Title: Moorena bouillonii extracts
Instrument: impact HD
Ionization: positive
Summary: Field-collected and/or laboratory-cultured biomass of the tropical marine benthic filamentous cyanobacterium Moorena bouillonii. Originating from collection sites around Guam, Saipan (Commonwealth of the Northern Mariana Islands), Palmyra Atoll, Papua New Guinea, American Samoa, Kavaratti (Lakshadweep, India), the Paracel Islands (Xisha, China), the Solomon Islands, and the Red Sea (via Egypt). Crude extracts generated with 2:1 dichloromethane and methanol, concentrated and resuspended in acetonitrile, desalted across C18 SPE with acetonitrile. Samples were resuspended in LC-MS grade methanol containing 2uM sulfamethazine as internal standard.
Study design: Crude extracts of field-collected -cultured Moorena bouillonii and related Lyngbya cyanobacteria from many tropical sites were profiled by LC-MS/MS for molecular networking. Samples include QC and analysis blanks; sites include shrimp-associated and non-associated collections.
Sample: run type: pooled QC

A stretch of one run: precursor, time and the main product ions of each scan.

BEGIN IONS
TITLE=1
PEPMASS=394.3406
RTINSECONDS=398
134.0719 161
135.0760 8
148.9988 14
150.0067 8
322.2434 21
323.2502 41
324.2584 6
355.2465 8
392.3281 14
394.3403 999
END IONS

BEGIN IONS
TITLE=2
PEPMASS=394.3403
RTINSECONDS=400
134.0716 152
135.0758 16
149.0004 14
150.0023 5
322.2435 37
323.2495 40
324.2561 12
394.3401 999
END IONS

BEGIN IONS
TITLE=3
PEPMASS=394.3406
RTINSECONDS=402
134.0716 150
135.0753 16
149.0012 6
322.2430 36
323.2497 33
324.2524 9
394.3406 999
END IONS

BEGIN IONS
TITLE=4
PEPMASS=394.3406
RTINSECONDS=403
134.0718 162
135.0756 16
322.2430 42
323.2504 41
324.2564 7
394.3404 999
END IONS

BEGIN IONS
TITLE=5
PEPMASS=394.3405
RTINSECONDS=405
134.0718 151
135.0754 17
322.2430 41
323.2496 38
324.2523 7
394.3405 999
END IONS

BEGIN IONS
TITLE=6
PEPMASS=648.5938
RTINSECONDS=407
111.0884 42
128.0813 27
142.0995 26
163.1261 45
184.1495 62
198.1673 97
212.1849 75
219.1932 41
226.1998 32
237.2050 33
268.2507 999
269.2547 174
546.5590 169
547.5630 80
END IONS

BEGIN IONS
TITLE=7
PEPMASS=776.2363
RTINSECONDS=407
223.0477 364
281.0398 105
285.0002 203
299.0516 426
341.0076 111
355.0623 999
356.0617 343
357.0584 186
359.0210 449
360.0213 128
371.0932 273
429.0857 256
772.7723 145
773.7769 147
END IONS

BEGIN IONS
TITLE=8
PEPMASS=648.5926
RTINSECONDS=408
111.0890 42
128.0822 36
142.0976 28
163.1260 26
170.1328 30
184.1498 90
198.1673 93
212.1828 100
219.1940 38
268.2502 999
269.2534 171
270.2566 28
546.5589 137
547.5624 64
END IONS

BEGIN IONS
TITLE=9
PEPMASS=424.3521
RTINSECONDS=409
105.0402 24
114.1007 26
121.0730 28
135.0916 36
200.0894 115
295.1410 26
312.2215 999
313.2239 231
352.2561 98
367.2180 109
422.3074 25
424.3496 250
END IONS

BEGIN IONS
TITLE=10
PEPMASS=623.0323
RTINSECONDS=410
289.9321 54
331.9447 102
351.9525 75
393.9644 195
413.9714 113
415.9677 109
455.9836 158
457.9797 49
475.9900 193
477.9859 307
540.0043 839
541.0072 88
558.0160 286
623.0320 999
END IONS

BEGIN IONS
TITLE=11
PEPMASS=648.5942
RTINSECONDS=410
111.0898 29
128.0818 30
142.0999 27
156.1163 31
163.1281 26
184.1503 83
198.1684 82
212.1839 98
226.2002 26
237.2071 37
268.2505 999
269.2540 164
546.5599 145
547.5623 57
END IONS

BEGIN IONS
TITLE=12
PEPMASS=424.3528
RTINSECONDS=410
114.1001 23
164.0890 19
200.0885 189
201.0955 25
312.2217 999
313.2241 316
314.2283 43
352.2559 151
353.2583 39
367.1706 22
367.2163 46
422.2469 15
422.2942 24
424.3539 221
END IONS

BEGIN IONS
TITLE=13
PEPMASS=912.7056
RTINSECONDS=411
224.1481 16
262.1281 71
263.1313 11
366.1811 17
376.2026 45
479.2699 15
503.3058 47
504.3097 11
616.3934 68
617.3975 21
672.5201 22
673.5212 11
799.6195 19
912.7058 999
END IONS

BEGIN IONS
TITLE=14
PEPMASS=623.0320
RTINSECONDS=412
289.9318 43
331.9445 96
351.9521 61
393.9638 166
413.9715 110
415.9667 115
455.9826 154
457.9823 53
475.9900 177
477.9852 295
540.0043 840
541.0067 92
558.0155 263
623.0319 999
END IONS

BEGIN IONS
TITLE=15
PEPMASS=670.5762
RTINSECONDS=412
120.0153 28
124.9938 20
164.0870 14
283.2527 44
290.2332 21
311.2832 36
374.2600 562
375.2614 123
376.2646 18
414.3655 18
432.3787 12
668.5767 20
668.6262 24
670.5757 999
END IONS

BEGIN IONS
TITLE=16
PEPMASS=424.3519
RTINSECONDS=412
114.1008 28
200.0890 106
201.0903 23
281.1665 19
307.1887 15
312.2219 999
313.2251 233
314.2293 19
351.2131 24
352.2554 161
353.2574 35
367.2097 27
422.2991 15
424.3542 185
END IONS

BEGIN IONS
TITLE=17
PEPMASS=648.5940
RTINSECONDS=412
83.0546 24
125.0701 24
170.1333 25
184.1508 61
198.1659 96
199.1697 24
212.1832 102
219.1937 33
237.2055 26
268.2509 999
269.2535 211
546.5598 158
547.5627 65
548.5604 21
END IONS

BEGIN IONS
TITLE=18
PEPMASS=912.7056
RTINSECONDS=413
224.1485 15
262.1289 75
366.1802 15
376.2030 36
479.2714 11
503.3064 46
504.3098 15
558.4480 9
616.3923 65
617.3983 20
672.5170 24
673.5192 12
799.6200 20
912.7051 999
END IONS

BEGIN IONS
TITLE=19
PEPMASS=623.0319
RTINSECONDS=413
289.9330 52
331.9451 86
351.9529 66
393.9637 165
413.9713 103
415.9674 122
455.9823 149
457.9803 40
475.9907 167
477.9863 278
540.0042 809
541.0068 101
558.0157 262
623.0319 999
END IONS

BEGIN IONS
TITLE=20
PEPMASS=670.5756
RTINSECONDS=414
120.0168 24
137.0335 11
164.0858 16
283.2505 43
290.2317 13
311.2865 48
374.2594 480
375.2631 106
414.3647 26
432.3839 16
667.6548 12
668.5754 24
668.6102 24
670.5762 999
END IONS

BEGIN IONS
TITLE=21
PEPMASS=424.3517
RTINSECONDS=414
114.0979 29
179.0448 15
200.0882 129
226.1059 12
240.1246 26
281.1612 12
312.2215 999
313.2253 181
314.2294 23
352.2559 159
353.2604 30
367.2122 29
422.2173 13
424.3525 199
END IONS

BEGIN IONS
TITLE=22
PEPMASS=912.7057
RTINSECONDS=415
224.1478 13
262.1288 79
366.1801 15
376.2032 46
479.2682 10
503.3064 54
504.3113 12
558.4470 11
616.3931 72
617.3975 25
672.5177 26
673.5213 10
799.6235 21
912.7056 999
END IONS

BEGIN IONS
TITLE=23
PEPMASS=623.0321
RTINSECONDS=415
289.9326 60
331.9456 86
351.9518 69
393.9642 191
413.9707 115
415.9671 123
455.9824 172
457.9803 47
475.9899 201
477.9857 313
540.0039 829
541.0069 96
558.0153 270
623.0319 999
END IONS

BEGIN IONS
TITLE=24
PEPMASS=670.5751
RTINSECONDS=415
120.0159 30
138.0284 20
283.2516 52
290.2386 17
311.2833 41
374.2589 546
375.2636 180
376.2687 32
414.3655 24
432.3849 15
650.5637 11
652.6017 11
668.5620 26
670.5758 999
END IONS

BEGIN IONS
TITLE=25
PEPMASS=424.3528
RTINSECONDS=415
114.1004 86
121.0351 27
164.0846 30
200.0902 191
240.1256 30
295.1392 34
312.2206 999
313.2271 236
351.2063 29
352.2534 188
353.2585 107
367.2158 110
368.2226 35
424.3507 343
END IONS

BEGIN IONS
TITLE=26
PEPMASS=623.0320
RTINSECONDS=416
289.9315 63
331.9450 95
351.9513 60
393.9644 181
413.9710 122
415.9667 109
455.9835 144
457.9818 53
475.9895 190
477.9862 322
540.0043 825
541.0065 88
558.0151 273
623.0322 999
END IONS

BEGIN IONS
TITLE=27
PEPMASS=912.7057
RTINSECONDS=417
224.1487 13
262.1279 56
366.1802 8
376.2014 28
503.3087 43
504.3088 9
558.4511 12
616.3928 62
617.3938 24
672.5203 23
673.5229 9
799.6201 18
800.6243 10
912.7060 999
END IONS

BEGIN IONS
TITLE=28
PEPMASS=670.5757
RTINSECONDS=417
120.0146 19
138.0284 20
283.2545 50
290.2367 19
311.2841 30
374.2597 519
375.2637 115
376.2659 14
414.3681 22
432.3764 30
652.6050 13
668.5509 23
668.6149 23
670.5764 999
END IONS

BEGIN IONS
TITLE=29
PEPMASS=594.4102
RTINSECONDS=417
109.0718 29
161.1104 29
166.0661 30
181.0650 49
210.1316 38
224.1485 999
225.1526 189
336.2012 34
481.3225 28
565.2778 32
591.4711 32
591.5663 58
592.5847 53
594.4033 29
END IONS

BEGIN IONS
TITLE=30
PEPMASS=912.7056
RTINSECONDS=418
224.1501 15
262.1284 70
366.1827 20
376.2032 42
479.2697 15
503.3057 44
504.3124 16
558.4479 13
616.3939 69
617.3939 29
672.5199 22
799.6201 20
800.6269 12
912.7053 999
END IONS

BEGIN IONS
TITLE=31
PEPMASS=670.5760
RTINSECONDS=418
120.0143 31
124.9959 23
283.2512 58
284.2573 12
290.2353 40
311.2842 45
312.2907 19
374.2602 588
375.2637 109
414.3665 25
432.3822 21
668.5672 19
668.6306 32
670.5753 999
END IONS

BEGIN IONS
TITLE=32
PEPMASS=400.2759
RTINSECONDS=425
107.9404 30
123.0537 47
400.2762 999
END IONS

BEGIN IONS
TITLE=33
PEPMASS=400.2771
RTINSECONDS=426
105.0417 47
107.0577 45
400.2769 999
END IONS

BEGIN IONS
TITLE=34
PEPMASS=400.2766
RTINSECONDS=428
123.0154 53
165.0643 32
192.0882 34
197.0602 34
343.1399 40
397.4191 34
400.2765 999
END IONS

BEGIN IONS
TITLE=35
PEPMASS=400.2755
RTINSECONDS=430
123.0553 44
398.2887 39
400.2764 999
END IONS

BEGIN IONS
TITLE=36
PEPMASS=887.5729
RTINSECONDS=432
224.1487 485
225.1527 60
326.1861 78
531.2397 108
549.2483 70
559.2327 120
591.2601 999
592.2634 451
593.2670 79
608.2656 173
609.2714 466
610.2725 158
869.5622 92
887.5690 261
END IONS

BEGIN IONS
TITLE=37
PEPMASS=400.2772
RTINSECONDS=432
398.2855 37
400.2772 999
END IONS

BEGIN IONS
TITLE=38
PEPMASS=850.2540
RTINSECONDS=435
223.0468 253
284.9975 192
299.0510 457
300.0513 130
341.0079 101
355.0609 999
356.0632 497
357.0615 212
359.0210 324
371.0936 421
372.0941 128
373.0845 108
429.0832 329
445.1178 133
END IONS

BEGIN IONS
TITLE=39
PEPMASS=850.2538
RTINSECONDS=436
223.0466 219
284.9979 209
299.0512 301
300.0518 94
341.0097 103
355.0618 999
356.0640 290
357.0579 215
359.0203 362
360.0266 97
371.0932 374
372.0917 179
429.0825 248
445.1135 115
END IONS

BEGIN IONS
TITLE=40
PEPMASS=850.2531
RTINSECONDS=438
223.0473 274
285.0007 156
299.0524 526
300.0536 149
355.0616 999
356.0628 363
357.0609 178
359.0226 338
360.0177 159
371.0951 342
372.0926 139
429.0869 276
430.0832 216
445.1176 165
END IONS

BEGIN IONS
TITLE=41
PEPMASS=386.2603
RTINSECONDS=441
97.0701 69
121.0740 53
123.0190 111
179.0456 58
195.0836 53
237.0984 53
386.2592 999
END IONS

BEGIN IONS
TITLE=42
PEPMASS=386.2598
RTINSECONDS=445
121.0364 49
123.0158 68
223.0773 49
237.0941 56
269.1256 53
325.2066 72
386.2585 999
END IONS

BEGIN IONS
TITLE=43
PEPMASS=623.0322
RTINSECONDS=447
289.9317 73
331.9449 129
351.9503 91
353.9473 56
393.9639 224
413.9712 145
415.9667 129
455.9831 198
475.9899 213
477.9855 370
540.0045 894
541.0083 108
558.0151 329
623.0312 999
END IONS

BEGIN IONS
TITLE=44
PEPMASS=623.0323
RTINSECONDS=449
289.9317 49
331.9447 90
351.9523 89
393.9643 172
413.9702 93
415.9679 109
455.9825 178
457.9784 47
475.9909 182
477.9855 329
540.0044 868
541.0089 95
558.0161 245
623.0316 999
END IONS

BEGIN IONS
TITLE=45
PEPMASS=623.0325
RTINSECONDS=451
289.9331 52
331.9446 100
351.9528 74
393.9638 223
413.9698 115
415.9676 111
455.9827 172
457.9786 52
475.9907 165
477.9858 330
540.0043 861
541.0076 95
558.0157 269
623.0327 999
END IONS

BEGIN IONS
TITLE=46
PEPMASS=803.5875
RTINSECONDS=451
123.0179 14
179.0481 16
181.1009 13
209.0598 17
507.2719 177
508.2708 53
523.3838 14
800.6401 17
800.6824 15
801.4308 17
801.6075 17
801.6849 31
803.5873 999
END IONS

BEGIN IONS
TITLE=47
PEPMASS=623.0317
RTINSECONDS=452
289.9311 67
331.9433 116
351.9520 68
393.9643 214
413.9702 145
415.9665 115
455.9833 168
475.9904 200
477.9859 369
540.0048 973
541.0082 92
558.0161 296
620.4670 64
623.0312 999
END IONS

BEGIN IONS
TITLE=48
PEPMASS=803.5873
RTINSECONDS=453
123.0562 14
137.0343 22
179.0506 17
335.2104 12
494.2706 19
495.2735 12
507.2713 160
508.2766 69
509.2751 19
800.6222 17
801.4186 12
801.6295 24
801.6790 25
803.5862 999
END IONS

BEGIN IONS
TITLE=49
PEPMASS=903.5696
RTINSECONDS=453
503.2407 172
537.2448 151
538.2548 407
539.2600 148
565.2458 225
566.2464 132
581.2744 153
607.2593 215
625.2641 999
626.2679 256
631.2502 109
885.5552 240
886.5647 142
903.5743 610
END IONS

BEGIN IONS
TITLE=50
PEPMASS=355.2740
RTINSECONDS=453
107.0561 54
123.0174 77
209.0597 94
223.0778 100
353.1449 85
353.1897 77
355.2742 999
END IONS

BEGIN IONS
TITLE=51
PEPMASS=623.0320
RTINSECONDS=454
289.9314 62
331.9450 104
351.9513 80
393.9644 238
413.9704 151
415.9666 126
455.9829 186
475.9917 233
477.9859 392
540.0043 943
541.0069 94
558.0140 341
620.4622 69
623.0309 999
END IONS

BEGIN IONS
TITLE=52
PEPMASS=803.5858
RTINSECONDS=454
237.0945 15
495.2703 16
507.2711 155
508.2779 42
509.2805 21
800.7121 23
801.4023 14
801.5188 16
801.5838 29
801.6799 56
803.5863 999
END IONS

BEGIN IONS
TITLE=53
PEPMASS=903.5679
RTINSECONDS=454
503.2440 128
537.2427 312
538.2556 414
539.2574 133
565.2460 362
581.2773 167
607.2548 173
624.2676 133
625.2675 999
626.2752 477
631.2474 181
885.5510 284
886.5541 262
903.5734 761
END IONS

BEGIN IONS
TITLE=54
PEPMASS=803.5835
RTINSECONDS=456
435.2404 16
467.2234 16
507.2742 123
508.2794 54
800.8076 21
801.6729 40
801.7784 19
803.5863 999
END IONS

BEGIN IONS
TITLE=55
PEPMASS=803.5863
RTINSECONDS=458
197.0583 22
435.2471 18
507.2735 133
508.2757 81
523.3754 25
800.6796 18
800.7911 20
801.6691 43
803.5853 999
END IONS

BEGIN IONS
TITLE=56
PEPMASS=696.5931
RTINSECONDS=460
123.0153 43
181.0649 38
190.8810 34
209.0611 31
311.2869 178
312.2866 56
400.2773 210
401.2826 69
660.4813 36
661.5035 27
693.6200 21
694.5700 23
694.6048 28
696.5907 999
END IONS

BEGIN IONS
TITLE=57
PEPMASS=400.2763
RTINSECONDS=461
197.0535 23
397.2895 20
398.2650 22
400.2755 999
END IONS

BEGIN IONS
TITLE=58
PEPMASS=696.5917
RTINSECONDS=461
181.0231 20
193.0648 64
209.0606 25
265.0962 26
277.1238 23
311.2856 107
312.2903 47
365.1928 25
381.1855 20
400.2763 313
401.2765 67
693.5948 29
694.6335 22
696.5907 999
END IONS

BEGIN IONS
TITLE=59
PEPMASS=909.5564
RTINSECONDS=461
537.2242 351
538.2343 64
555.2350 206
556.2351 65
581.2186 133
582.2225 57
587.2653 145
588.2608 47
599.2218 50
613.2393 116
631.2537 999
632.2556 448
633.2609 94
909.5532 824
END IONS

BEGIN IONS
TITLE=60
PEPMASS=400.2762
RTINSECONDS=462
137.0314 29
183.0442 20
211.0732 23
287.1109 23
398.2584 26
400.2755 999
END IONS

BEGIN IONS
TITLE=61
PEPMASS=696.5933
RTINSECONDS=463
179.0505 19
190.8831 28
191.8835 19
197.0593 37
253.1302 21
311.1375 20
311.2824 88
400.2768 244
401.2762 75
611.6564 24
693.4556 22
693.5820 18
694.5970 19
696.5911 999
END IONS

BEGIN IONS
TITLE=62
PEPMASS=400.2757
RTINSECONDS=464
123.0149 26
183.0440 22
197.0645 22
211.0783 20
400.2758 999
END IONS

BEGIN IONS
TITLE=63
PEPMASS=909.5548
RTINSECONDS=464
537.2234 195
538.2275 97
539.2277 54
555.2318 207
556.2397 110
581.2136 100
587.2690 118
588.2710 49
613.2405 158
614.2518 52
631.2529 999
632.2567 444
633.2557 63
909.5549 832
END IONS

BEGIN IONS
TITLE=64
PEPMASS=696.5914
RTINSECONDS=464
123.0156 47
193.0661 19
209.0613 40
311.2845 91
312.2856 28
393.1836 19
400.2781 239
401.2786 42
402.2977 18
660.4948 23
693.5362 24
693.6570 22
694.4520 17
696.5906 999
END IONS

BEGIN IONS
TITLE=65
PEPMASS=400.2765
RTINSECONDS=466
123.0146 22
183.0432 24
209.0574 19
255.1046 24
400.2760 999
END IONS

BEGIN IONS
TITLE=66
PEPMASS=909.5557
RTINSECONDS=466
537.2249 301
538.2238 48
555.2350 138
556.2348 58
581.2152 190
582.2136 56
587.2646 138
588.2655 70
613.2450 209
614.2441 102
631.2519 999
632.2558 415
633.2558 75
909.5529 698
END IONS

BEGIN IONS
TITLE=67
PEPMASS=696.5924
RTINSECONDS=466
123.0131 15
181.0616 15
193.0636 14
223.0829 17
267.1110 19
311.2840 92
325.1477 15
400.2772 310
401.2797 43
661.5065 16
693.5767 20
693.6290 19
694.4515 18
696.5922 999
END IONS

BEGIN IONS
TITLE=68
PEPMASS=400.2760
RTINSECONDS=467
99.0154 24
197.0578 29
209.0611 46
397.4207 29
400.2762 999
END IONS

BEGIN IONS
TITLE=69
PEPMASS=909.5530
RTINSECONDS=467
537.2242 165
538.2310 73
555.2311 218
556.2355 52
581.2176 161
582.2225 41
587.2595 117
588.2681 50
613.2449 158
614.2493 60
631.2522 999
632.2581 347
633.2574 82
909.5535 745
END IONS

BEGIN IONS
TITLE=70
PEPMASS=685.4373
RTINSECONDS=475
685.3513 11
685.4365 999
685.5880 7
END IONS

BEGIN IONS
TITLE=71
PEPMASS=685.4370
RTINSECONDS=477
685.4369 999
END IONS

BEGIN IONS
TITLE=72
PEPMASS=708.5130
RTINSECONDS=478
439.1954 125
495.2628 847
496.2652 301
497.2673 58
551.3273 999
552.3312 417
553.3388 85
607.3908 920
608.3947 376
609.3975 77
663.4561 697
664.4584 333
665.4629 54
705.6476 62
END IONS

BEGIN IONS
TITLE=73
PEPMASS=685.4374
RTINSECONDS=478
685.4373 999
END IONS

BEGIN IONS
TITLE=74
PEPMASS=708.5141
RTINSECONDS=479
439.1992 121
440.2024 53
495.2621 932
496.2685 254
497.2655 69
551.3262 999
552.3318 312
553.3316 94
607.3916 943
608.3948 407
609.4009 126
663.4544 630
664.4558 316
665.4602 61
END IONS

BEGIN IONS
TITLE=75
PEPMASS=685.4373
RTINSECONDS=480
685.4374 999
END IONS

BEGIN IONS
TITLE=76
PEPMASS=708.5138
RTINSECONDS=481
439.1962 162
440.2038 50
495.2640 955
496.2675 206
497.2668 64
551.3281 999
552.3307 379
553.3361 64
607.3910 791
608.3959 366
609.3942 65
663.4550 571
664.4543 258
665.4635 81
END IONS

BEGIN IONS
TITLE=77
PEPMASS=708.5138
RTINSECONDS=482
439.2014 145
440.2021 59
495.2629 904
496.2685 300
497.2677 50
551.3279 999
552.3311 380
553.3365 49
607.3915 924
608.3941 424
609.4006 67
663.4557 744
664.4600 314
665.4628 83
END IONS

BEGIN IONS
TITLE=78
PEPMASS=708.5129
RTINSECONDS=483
439.2011 187
440.2061 42
495.2633 953
496.2652 285
497.2681 61
551.3262 999
552.3299 366
553.3333 61
607.3908 933
608.3950 374
609.4000 83
663.4543 641
664.4595 288
665.4628 81
END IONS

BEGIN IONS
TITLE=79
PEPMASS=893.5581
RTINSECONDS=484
538.2277 28
539.2415 999
540.2416 423
541.2445 48
609.2738 32
610.2730 70
611.2730 72
612.2764 52
614.2477 29
615.2562 226
616.2603 64
889.5737 82
890.5844 51
893.5552 311
END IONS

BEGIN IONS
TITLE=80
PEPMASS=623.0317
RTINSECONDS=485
289.9313 56
331.9448 141
351.9506 81
393.9638 231
413.9740 136
415.9691 94
455.9823 182
457.9792 62
475.9893 204
477.9860 324
540.0054 985
541.0062 117
558.0159 290
623.0313 999
END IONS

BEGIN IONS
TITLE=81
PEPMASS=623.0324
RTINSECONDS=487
329.9496 47
331.9423 97
351.9511 58
393.9635 179
413.9739 89
415.9653 96
455.9827 188
457.9799 68
475.9894 160
477.9864 337
540.0049 890
541.0070 98
558.0153 237
623.0321 999
END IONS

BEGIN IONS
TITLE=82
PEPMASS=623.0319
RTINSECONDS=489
331.9447 75
351.9508 80
373.9560 58
393.9639 189
413.9730 142
415.9678 131
455.9835 181
475.9890 174
477.9875 352
540.0048 999
541.0095 99
558.0135 292
621.3049 62
623.0327 948
END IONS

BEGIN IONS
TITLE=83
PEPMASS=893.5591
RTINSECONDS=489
539.2401 999
540.2439 298
541.2478 66
583.2329 32
609.2661 39
610.2720 70
611.2741 94
612.2805 36
614.2465 25
615.2586 176
616.2592 98
889.5798 67
890.5804 46
893.5565 241
END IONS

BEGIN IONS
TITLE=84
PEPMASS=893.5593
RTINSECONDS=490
539.2403 999
540.2443 363
541.2441 55
583.2281 37
609.2654 20
610.2768 46
611.2734 60
612.2803 28
614.2448 27
615.2580 208
616.2628 95
889.5818 48
890.5787 42
893.5599 309
END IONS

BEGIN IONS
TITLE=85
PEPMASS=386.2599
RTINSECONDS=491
80.9152 39
165.0285 39
179.0823 54
183.0430 41
255.1077 77
384.2429 37
386.2588 999
END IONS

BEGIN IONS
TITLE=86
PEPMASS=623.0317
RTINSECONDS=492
289.9311 61
331.9413 77
351.9532 62
393.9646 114
413.9688 99
415.9669 120
455.9814 153
475.9875 139
477.9854 367
540.0043 868
541.0060 114
558.0145 274
559.0161 59
623.0316 999
END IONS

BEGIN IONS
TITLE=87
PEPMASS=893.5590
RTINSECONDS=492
538.2328 32
539.2404 999
540.2438 378
541.2454 62
550.2518 25
609.2640 25
610.2729 64
611.2794 47
614.2534 38
615.2573 250
616.2592 90
889.5781 39
890.5850 24
893.5577 258
END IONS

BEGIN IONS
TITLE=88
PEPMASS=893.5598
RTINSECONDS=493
538.2410 20
539.2400 999
540.2438 369
541.2457 83
583.2297 20
610.2753 45
611.2785 41
614.2500 24
615.2559 190
616.2618 75
617.2629 21
889.5828 23
890.5752 28
893.5569 274
END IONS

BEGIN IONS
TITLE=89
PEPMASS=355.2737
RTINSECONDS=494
123.0140 51
179.0873 52
267.1139 48
295.1378 81
353.1766 97
355.2731 999
END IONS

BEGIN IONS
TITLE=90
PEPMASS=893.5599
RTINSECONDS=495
539.2401 999
540.2429 369
541.2480 60
583.2300 28
609.2709 19
610.2746 34
611.2756 29
614.2462 27
615.2576 195
616.2623 82
617.2680 16
889.5792 27
890.5804 17
893.5597 299
END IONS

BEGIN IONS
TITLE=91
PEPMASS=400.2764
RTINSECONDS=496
123.0184 25
181.0651 25
221.0962 29
237.0948 35
362.2491 21
398.2607 26
400.2765 999
END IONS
